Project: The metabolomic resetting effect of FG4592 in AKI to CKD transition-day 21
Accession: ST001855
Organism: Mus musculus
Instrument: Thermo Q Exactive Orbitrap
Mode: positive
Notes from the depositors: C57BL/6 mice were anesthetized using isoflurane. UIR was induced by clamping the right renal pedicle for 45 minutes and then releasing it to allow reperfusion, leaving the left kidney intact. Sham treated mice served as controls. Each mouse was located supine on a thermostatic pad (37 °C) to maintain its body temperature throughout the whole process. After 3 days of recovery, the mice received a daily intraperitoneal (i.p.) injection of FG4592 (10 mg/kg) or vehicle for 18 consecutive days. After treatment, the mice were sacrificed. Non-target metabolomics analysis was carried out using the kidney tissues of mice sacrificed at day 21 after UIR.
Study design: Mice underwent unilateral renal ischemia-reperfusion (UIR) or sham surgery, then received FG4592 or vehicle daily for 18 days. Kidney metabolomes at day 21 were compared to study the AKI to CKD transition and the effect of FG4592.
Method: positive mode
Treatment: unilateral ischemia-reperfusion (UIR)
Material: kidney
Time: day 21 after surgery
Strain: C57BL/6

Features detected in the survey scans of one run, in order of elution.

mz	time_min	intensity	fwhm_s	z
183.1	1.49	4.0e5	8	-
209.1	1.49	3.5e5	5	-
140.0	1.51	3.7e6	7	-
86.1	1.51	3.6e6	5	-
284.1	1.51	3.6e6	9	-
261.0	1.51	3.4e6	5	-
258.1	1.51	3.1e6	7	-
276.1	1.51	3.0e6	6	-
118.1	1.51	2.9e6	6	-
310.1	1.51	2.6e6	5	-
323.1	1.51	2.6e6	6	-
219.2	1.51	2.5e6	4	-
240.0	1.51	2.4e6	6	-
166.1	1.51	2.3e6	6	1
170.0	1.51	2.3e6	4	-
405.1	1.51	2.0e6	4	-
191.1	1.51	1.2e6	5	-
199.2	1.51	1.1e6	7	-
408.1	1.51	1.1e6	5	-
172.1	1.51	9.8e5	6	-
85.0	1.51	9.7e5	9	-
186.0	1.51	6.7e5	7	-
176.1	1.51	5.8e5	5	-
280.0	1.51	5.3e5	4	-
83.1	1.51	5.3e5	9	-
97.0	1.51	4.5e5	8	-
219.1	1.51	4.1e5	6	-
221.2	1.53	3.7e6	5	-
119.1	1.53	2.8e6	5	-
296.1	1.53	2.7e6	5	1
255.1	1.53	2.3e6	6	-
326.1	1.53	2.1e6	5	-
143.0	1.53	2.1e6	15	-
489.1	1.53	1.6e6	5	-
113.0	1.53	1.5e6	12	-
166.1	1.53	1.5e6	5	-
129.1	1.53	1.0e6	8	-
247.1	1.53	7.3e5	13	-
286.1	1.53	5.1e5	6	-
125.1	1.53	3.8e5	6	-
